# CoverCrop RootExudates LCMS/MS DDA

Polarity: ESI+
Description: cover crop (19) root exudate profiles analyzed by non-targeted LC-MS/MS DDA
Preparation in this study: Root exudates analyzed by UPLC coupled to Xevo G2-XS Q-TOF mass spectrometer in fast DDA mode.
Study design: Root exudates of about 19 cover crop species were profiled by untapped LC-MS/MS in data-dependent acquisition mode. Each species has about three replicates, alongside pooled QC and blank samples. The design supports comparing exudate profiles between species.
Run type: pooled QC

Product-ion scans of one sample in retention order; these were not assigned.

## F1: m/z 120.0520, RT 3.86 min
Very strong (above 70% of base peak) at m/z 77.0384,103.0558.
Strong (30-70%) at m/z 91.0548.
Medium (10-30%) at m/z 77.0474,93.0576.
Weak (below 10%) at m/z 51.0250,65.0400,76.0372,79.0566,92.0624,102.0486,104.0596,105.0726,117.0568,118.0645,118.0733.

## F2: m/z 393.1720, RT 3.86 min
Very strong (above 70% of base peak) at m/z 269.0401,393.1722.
Strong (30-70%) at m/z 84.0830,86.0960,120.0808,121.9839,125.0349,125.0965,132.0477,144.1037,145.0949,164.9634,186.0489,186.0589,215.0899,217.1647,218.0702,227.1208,257.0846,265.1598,269.0512,311.1692,312.1378,351.2146,352.1497,376.2628.
Medium (10-30%) at m/z 82.0715,100.1125,127.0779,140.0405,150.1370,176.0718,195.1640,197.1118,335.2022,348.1659.

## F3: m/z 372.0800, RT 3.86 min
Very strong (above 70% of base peak) at m/z 91.0550,147.0451.
Medium (10-30%) at m/z 119.0488,164.0733.
Weak (below 10%) at m/z 92.0598,122.0616,135.0434,148.0485,164.0819,228.1614.

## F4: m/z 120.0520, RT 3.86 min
Very strong (above 70% of base peak) at m/z 77.0385,103.0548.
Strong (30-70%) at m/z 91.0545.
Medium (10-30%) at m/z 77.0451.
Weak (below 10%) at m/z 78.0418,78.0461,92.0462,92.0602,93.0561,94.0658,102.0447,117.0588,118.0648,118.0731.

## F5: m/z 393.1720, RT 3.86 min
Very strong (above 70% of base peak) at m/z 123.0891,269.0474.
Strong (30-70%) at m/z 84.0826,108.0338,108.0476,115.1014,138.0562,143.0868,144.0503,151.0840,193.0715,198.0500,203.1247,204.0827,206.1541,210.1886,216.0538,222.1550,228.1619,250.1455,261.1606,265.1536,265.1627,283.1790,285.1297,303.0976,311.1056,311.9880,312.1341,334.1570,347.0658,348.0977,358.0575,376.1700,376.2554,377.1761.

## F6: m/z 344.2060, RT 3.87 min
Very strong (above 70% of base peak) at m/z 153.0954,170.1205.
Strong (30-70%) at m/z 84.0438,95.0931,109.1036,152.1062,170.1147,262.1075.
Medium (10-30%) at m/z 69.0339,95.0833,104.1097,107.0903,112.0921,117.0742,136.0783,138.0553,161.0763,166.1180,166.1267,186.8838,216.1129,223.0905,230.0733,240.0934,240.1130,241.1399,244.1042,244.1524,244.1669,258.1120,259.1066,262.1544,263.1073,326.2264,328.1453,329.0993.

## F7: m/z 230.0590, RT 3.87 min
Very strong (above 70% of base peak) at m/z 143.0614.
Strong (30-70%) at m/z 116.0489.
Medium (10-30%) at m/z 118.0687,144.0726.
Weak (below 10%) at m/z 91.0563,105.0202,117.0542,142.0683,144.0521,144.0617,149.0693,149.0800.

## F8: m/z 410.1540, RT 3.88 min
Very strong (above 70% of base peak) at m/z 126.0541,374.1629.
Strong (30-70%) at m/z 149.0237,208.1367,392.1690,392.1845,393.1712.
Medium (10-30%) at m/z 108.0439,126.0661,127.0484,208.1285,249.1105,283.0250,286.0014,351.1187,375.1694,392.2456,393.1935.
Weak (below 10%) at m/z 98.0621,99.0549,127.0594,142.1199,144.0677,162.0618,209.1384,211.1461,219.1532,227.1480,258.1021,268.0399,292.0862,293.0384,293.0643,329.1469,365.2278,396.0977.

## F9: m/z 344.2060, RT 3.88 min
Very strong (above 70% of base peak) at m/z 109.1005,152.1085,170.1198.
Strong (30-70%) at m/z 125.0951,170.1122,240.1011,244.1579,286.1078.
Medium (10-30%) at m/z 95.0889,97.0722,98.0627,100.1217,109.1092,110.1056,112.1137,124.1122,130.0558,138.0559,138.1278,151.0611,153.0903,171.1205,183.0938,184.1322,205.1421,209.1384,217.1128,235.1233,244.0910,244.1001,262.1015,262.1155,263.1699,286.1233,308.2313,326.1174.

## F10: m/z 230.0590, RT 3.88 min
Very strong (above 70% of base peak) at m/z 143.0605.
Strong (30-70%) at m/z 116.0489.
Medium (10-30%) at m/z 116.0561,143.0690.
Weak (below 10%) at m/z 79.0599,91.0541,107.0539,118.0671,131.0665,142.0493,144.0659,144.0766,145.0709,145.0775,149.0790,149.0864.

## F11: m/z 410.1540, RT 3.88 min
Very strong (above 70% of base peak) at m/z 126.0566,392.1712.
Strong (30-70%) at m/z 374.1629.
Medium (10-30%) at m/z 149.0246,208.1295,208.1389,292.0807,375.1627,393.1866.
Weak (below 10%) at m/z 100.1148,104.1164,108.0486,110.0778,120.0907,127.0671,135.0801,144.0707,175.1300,181.0643,194.1280,201.0573,213.1355,216.1345,234.0852,245.1326,248.1197,249.1891,251.1302,263.0900,291.0776,293.0650,295.1558,310.1252,323.1512,351.2520,366.2195.

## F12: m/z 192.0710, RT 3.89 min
Very strong (above 70% of base peak) at m/z 150.0917.
Strong (30-70%) at m/z 108.0802,134.0613,149.0846.
Medium (10-30%) at m/z 107.0712,107.0791.
Weak (below 10%) at m/z 106.0654,122.0973,131.0768,132.0803,135.0649,151.0939,151.1029,174.0961.

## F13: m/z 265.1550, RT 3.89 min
Very strong (above 70% of base peak) at m/z 148.0768.
Medium (10-30%) at m/z 108.0804,138.0913.
Weak (below 10%) at m/z 105.0756,108.0898,118.0704,120.0814,126.0918,149.0820,150.0950,165.1027,183.0838,216.0697,235.1894,247.1508,247.1769,247.1882.

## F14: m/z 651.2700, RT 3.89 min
Very strong (above 70% of base peak) at m/z 337.1382.
Strong (30-70%) at m/z 293.1480.
Medium (10-30%) at m/z 338.1399.
Weak (below 10%) at m/z 194.0448.

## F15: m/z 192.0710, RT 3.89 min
Very strong (above 70% of base peak) at m/z 150.0914.
Strong (30-70%) at m/z 107.0733,108.0813,134.0607,149.0845.
Weak (below 10%) at m/z 106.0643,106.0715,117.0581,132.0804,174.0917.

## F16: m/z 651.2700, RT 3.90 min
Very strong (above 70% of base peak) at m/z 337.1373.
Strong (30-70%) at m/z 293.1480.
Medium (10-30%) at m/z 338.1414.
Weak (below 10%) at m/z 194.0424,293.1252,294.1546,495.8736,651.2720.

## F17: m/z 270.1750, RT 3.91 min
Very strong (above 70% of base peak) at m/z 109.1017.
Strong (30-70%) at m/z 152.1083,170.1184.
Medium (10-30%) at m/z 67.0547,124.1101,125.0947,153.0916.
Weak (below 10%) at m/z 79.0525,81.0702,83.0875,91.0550,93.0716,95.0520,95.0875,107.0856,107.0933,110.1057,124.1180,125.1024,134.0968,135.0804,153.1163,171.1213,188.1304.

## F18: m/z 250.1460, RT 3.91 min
Very strong (above 70% of base peak) at m/z 122.0979,168.1018.
Strong (30-70%) at m/z 150.0958.
Medium (10-30%) at m/z 107.0546,107.0717,123.0816,123.0980,151.0836,169.0989.
Weak (below 10%) at m/z 95.0840,105.0685,105.0764,107.0785,107.0868,108.0826,109.0564,109.0742,109.0902,110.0593,110.0648,115.0533,119.0845,123.0128,123.0901,124.0797,125.0732,135.0817,150.0883,151.0975,162.0914,169.1154,184.2146,189.0908,207.0168,215.0919,233.1156.

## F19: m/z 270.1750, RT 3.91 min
Very strong (above 70% of base peak) at m/z 109.1020.
Strong (30-70%) at m/z 152.1085,153.0912,170.1173.
Medium (10-30%) at m/z 67.0549,107.0863,124.1128,125.0946.
Weak (below 10%) at m/z 79.0541,83.0842,93.0701,95.0872,97.0413,97.0678,109.0665,110.1093,125.1042,134.0978,135.0841,154.0959,171.1225.

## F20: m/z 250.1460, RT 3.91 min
Very strong (above 70% of base peak) at m/z 122.0973,168.1013.
Strong (30-70%) at m/z 151.0872.
Medium (10-30%) at m/z 107.0762,108.0820,109.0787,110.0609,123.0897,123.0954,123.1046,124.0763,145.0912,150.0922,168.1114,168.1349,169.0989.
Weak (below 10%) at m/z 65.0341,82.0659,105.0699,106.0694,107.0542,107.0676,108.0890,109.0736,112.0766,117.0624,119.0932,135.0837,150.1016,151.0545,152.1236,169.1080,175.1243,192.0760,195.1034,232.1672.

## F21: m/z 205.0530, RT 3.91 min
Very strong (above 70% of base peak) at m/z 115.0542,131.0871.
Strong (30-70%) at m/z 83.0550,132.0503,141.0657,145.0700,159.0862.
Medium (10-30%) at m/z 91.0549,105.0684,116.0594,116.0671,117.0666,118.0687,121.0884,122.0794,122.0951,123.0964,124.0737,124.0809,124.0954,124.9983,129.0716,130.0661,131.0481,141.0757,143.0509,143.0740,144.0557,144.0677,144.0801,145.0513,159.0765,159.1193,164.0600,169.0675,176.0685.

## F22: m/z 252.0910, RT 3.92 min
Very strong (above 70% of base peak) at m/z 152.0978,170.1017,170.1159,188.1185,197.0544,235.1854.
Strong (30-70%) at m/z 79.0519,97.0396,99.0239,108.0841,111.0645,120.0751,123.0957,124.0792,127.0757,134.0574,135.0901,148.1124,150.0948,152.0872,152.1105,154.0688,154.0849,160.1198,164.0785,165.0598,174.1029,197.0674,205.0668,206.0795,206.1202,207.0954,207.1188,209.1243,217.1369,235.1709.

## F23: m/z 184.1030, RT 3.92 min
Very strong (above 70% of base peak) at m/z 85.0287.
Strong (30-70%) at m/z 84.9630,167.0727.
Medium (10-30%) at m/z 77.0361,83.0858,84.0465,84.0543,91.0536,102.0626,123.0810,125.0974,128.0612,129.0722,140.0488,140.0567,141.0725,157.0748,167.0546,168.0723,169.0888.
Weak (below 10%) at m/z 55.0540,78.0462,100.1052,103.0531,108.0859,110.0951,122.1009,125.1073,142.0560,142.0775,142.9070,146.0707,154.0733,160.1052,166.0674,182.1039.

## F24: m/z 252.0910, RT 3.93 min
Very strong (above 70% of base peak) at m/z 126.0998,206.1136.
Strong (30-70%) at m/z 79.0579,81.0711,91.0553,96.0674,110.0587,111.0461,122.0699,123.0598,123.9955,124.0379,125.0406,139.1211,140.0048,141.0731,148.0735,152.0999,157.1055,158.0981,161.0874,165.1370,167.0691,169.0701,192.1028,197.0604,206.1232,207.1043,207.1158,207.1839,210.1183,217.0072,225.0533,235.1404,235.1778.
Medium (10-30%) at m/z 80.0484.

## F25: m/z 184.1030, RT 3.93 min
Very strong (above 70% of base peak) at m/z 85.0286.
Strong (30-70%) at m/z 128.0696,167.0676.
Medium (10-30%) at m/z 55.0537,83.0869,86.0356,102.0434,103.0568,127.0520,130.0712,140.0472,142.0752,154.0682,168.0845,170.0763,182.0988.
Weak (below 10%) at m/z 55.0584,67.0585,77.0380,80.0093,84.9574,102.1133,106.0656,115.0608,121.0684,128.0530,130.0610,140.0581,143.0261,143.0472,147.9821,153.0588,157.0636,157.0970,170.0598,170.1046.

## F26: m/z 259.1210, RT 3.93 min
Very strong (above 70% of base peak) at m/z 132.9788.
Strong (30-70%) at m/z 125.0625,144.0751,145.0319,145.0923,158.0945,169.0903,186.1268,187.1014,215.1305,221.0393.
Medium (10-30%) at m/z 91.0538,106.0631,117.0241,118.0785,129.0764,130.0641,134.0662,143.0868,156.0738,156.0834,165.0670,171.0902,172.1183,173.1103,175.0284,177.1158,178.0806,181.0824,185.0565,185.0697,190.1092,202.1051,215.1631,242.0800,242.1499.

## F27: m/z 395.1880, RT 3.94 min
Very strong (above 70% of base peak) at m/z 267.1675.
Medium (10-30%) at m/z 209.0546,268.1727.
Weak (below 10%) at m/z 249.1623,377.2044.

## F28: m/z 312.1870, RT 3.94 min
Very strong (above 70% of base peak) at m/z 104.1074.
Strong (30-70%) at m/z 131.0866,152.1055,170.1174.
Medium (10-30%) at m/z 107.0829,121.1009,135.0787,149.0948,152.1139,154.1221,230.0774,230.1366,252.1883,252.2003,253.2305.
Weak (below 10%) at m/z 93.0741,109.0976,109.1039,109.1105,112.0814,136.1184,139.0880,141.0940,145.1045,155.1171,170.1290,171.1218,177.0910,191.1103,195.1090,212.1323,221.1667,230.0881,230.1518,231.1508,253.2084.

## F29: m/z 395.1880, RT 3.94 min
Very strong (above 70% of base peak) at m/z 267.1711.
Medium (10-30%) at m/z 268.1729.
Weak (below 10%) at m/z 113.1052,262.1439,264.1402,351.1203,377.2020.

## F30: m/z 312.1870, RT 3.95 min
Very strong (above 70% of base peak) at m/z 104.1076.
Strong (30-70%) at m/z 131.0872.
Medium (10-30%) at m/z 107.0873,149.0961,152.1094,154.1227,170.1231,171.1510,177.0928,230.0854,230.1371,253.2228,253.2336.
Weak (below 10%) at m/z 95.0878,105.1131,108.0537,112.1132,121.1012,133.0698,145.0987,149.0299,149.1034,153.0566,163.1126,166.1703,167.1075,168.1089,170.1154,177.0826,178.0974,194.1160,252.1941,252.2048,253.1975,254.1229,266.1555.

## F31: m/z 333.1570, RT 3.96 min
Very strong (above 70% of base peak) at m/z 252.1238.
Medium (10-30%) at m/z 206.1264,234.0386.
Weak (below 10%) at m/z 91.0554,100.1178,112.1225,120.0884,147.0862,152.0433,164.0507,169.1102,170.0316,172.1000,176.1497,184.0846,191.1182,193.1173,198.0551,205.0866,206.1136,209.0509,216.1094,224.0636,232.1056,233.0908,234.0471,234.0856,235.0496,235.1135,251.1008,251.1092,271.1395,288.1708,316.1177,316.2066,317.1919.

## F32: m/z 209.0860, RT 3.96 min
Very strong (above 70% of base peak) at m/z 91.0543,110.0632.
Strong (30-70%) at m/z 79.0539,105.0757,107.0864,131.0837,131.0941.
Medium (10-30%) at m/z 77.0367,81.0702,83.0884,84.9595,93.0693,105.0680,107.0509,109.0626,109.0830,110.0723,111.0693,116.0621,119.0901,120.0796,120.0884,121.0581,121.0666,123.0747,128.0400,129.0683,132.0585,133.0658,145.0363,147.0869,149.0936,151.1148,154.0672,163.0862,176.1041.

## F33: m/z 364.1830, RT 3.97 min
Very strong (above 70% of base peak) at m/z 148.1135,193.1110,230.1923,260.1653,282.1364.
Strong (30-70%) at m/z 178.0879,194.1183,236.1317.
Medium (10-30%) at m/z 134.0968,149.1169,192.1048,261.1689,275.1826,275.1958,283.1379,318.2079.
Weak (below 10%) at m/z 124.1228,129.0394,129.0448,129.0512,133.1073,135.0975,136.0647,165.1017,195.1126,208.1364,238.9550,239.1286,264.1194,264.1315,275.1050,276.1970,306.1758,318.1476,319.2149,337.0806.

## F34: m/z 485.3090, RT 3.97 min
Very strong (above 70% of base peak) at m/z 114.0919.
Strong (30-70%) at m/z 227.1745,228.1614,341.2451.
Medium (10-30%) at m/z 210.1506,224.1236,241.1502,241.1618,244.2040,354.2431,467.3268.
Weak (below 10%) at m/z 131.1149,157.0912,196.1659,206.1185,210.1612,211.1519,223.1445,227.1858,242.1503,242.1586,244.1884,245.1903,246.1924,282.1205,323.2339,336.2326,337.2131,340.2647,353.2567,355.2242,355.2421,358.2807,359.2711,450.3054,468.3156.

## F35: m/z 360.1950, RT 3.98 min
Very strong (above 70% of base peak) at m/z 303.1425.
Strong (30-70%) at m/z 99.0436,110.0734,123.0851,139.0764,260.1315,278.1352,280.0625,319.1422.
Medium (10-30%) at m/z 95.0825,107.0487,111.0813,121.0631,123.0545,125.0650,125.1003,155.1096,156.1079,162.0016,171.1177,174.1136,193.1266,204.1074,213.0535,216.0451,232.1382,241.0553,252.1667,260.0984,261.1380,268.0602,278.1080,279.1397,286.0404,317.1657,324.2157.

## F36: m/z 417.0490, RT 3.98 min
Very strong (above 70% of base peak) at m/z 241.0507.
Strong (30-70%) at m/z 268.0607,268.0695,314.0468.
Medium (10-30%) at m/z 213.0534,242.0442,242.0646,255.0553,261.0540,273.0187,273.0305,280.0533,280.0645,281.0649,282.0789,296.0428,308.0508,315.0555,383.0895.
Weak (below 10%) at m/z 112.0439,160.0532,193.1292,206.0252,242.0524,252.0714,255.0711,269.0646,274.0229,280.0749,296.0317,305.1580,307.0354,314.0634,315.0673,336.1404,401.2569.

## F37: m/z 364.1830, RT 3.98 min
Very strong (above 70% of base peak) at m/z 148.1132,230.1908,260.1679,282.1349.
Strong (30-70%) at m/z 178.0861,193.1097,194.1169,236.1261.
Medium (10-30%) at m/z 129.0497,192.1036,231.1945,261.1671,275.1926,318.2049.
Weak (below 10%) at m/z 83.0855,112.1138,129.0426,134.0954,136.0622,136.0752,149.1175,152.0677,170.0933,204.1012,237.1251,237.1377,275.1783,276.1907,282.0901,283.1397,293.1404,305.1468,319.2047,319.2233,321.1669,347.1874.

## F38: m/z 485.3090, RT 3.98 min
Very strong (above 70% of base peak) at m/z 114.0917,228.1623.
Strong (30-70%) at m/z 114.0978,241.1551,341.2444.
Medium (10-30%) at m/z 210.1456,227.1812,323.2376,337.2174,340.2621,342.2508,354.2510,467.3210.
Weak (below 10%) at m/z 100.1099,115.0972,191.0771,209.1662,210.1548,224.1219,227.1695,229.1638,242.1434,244.2006,245.1828,245.1932,323.2490,333.0851,337.2040,355.2145,355.2352,358.2725,395.0945,450.2606,467.2271,468.2970,468.3205.

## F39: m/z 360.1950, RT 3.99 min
Very strong (above 70% of base peak) at m/z 111.0803,139.0772,183.1044,303.1391.
Strong (30-70%) at m/z 121.0662,123.0820,211.1330,241.0487,268.0594,278.1427,279.1469,282.0859,319.1386.
Medium (10-30%) at m/z 91.0525,93.0740,97.0660,99.0467,103.0559,131.0679,156.1049,184.1127,192.1433,203.1534,214.0536,230.1066,239.0374,241.0587,242.0613,250.0236,255.0526,260.1278,262.1200,270.1584,273.0229,281.0694,303.1602.

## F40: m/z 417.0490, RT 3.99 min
Very strong (above 70% of base peak) at m/z 241.0499,268.0610.
Strong (30-70%) at m/z 242.0549,280.0624,314.0493.
Medium (10-30%) at m/z 213.0540,261.0492,273.0213,280.0736,281.0725,282.0799,308.0484.
Weak (below 10%) at m/z 206.0277,217.0691,241.0773,245.0562,255.0563,269.0599,270.0241,272.0341,273.0405,281.0562,288.0361,288.0516,296.0389,296.0617,305.1560,309.0564,315.0482,336.1477,339.1418,372.1321,383.0864,384.0943,400.2209,402.1287.
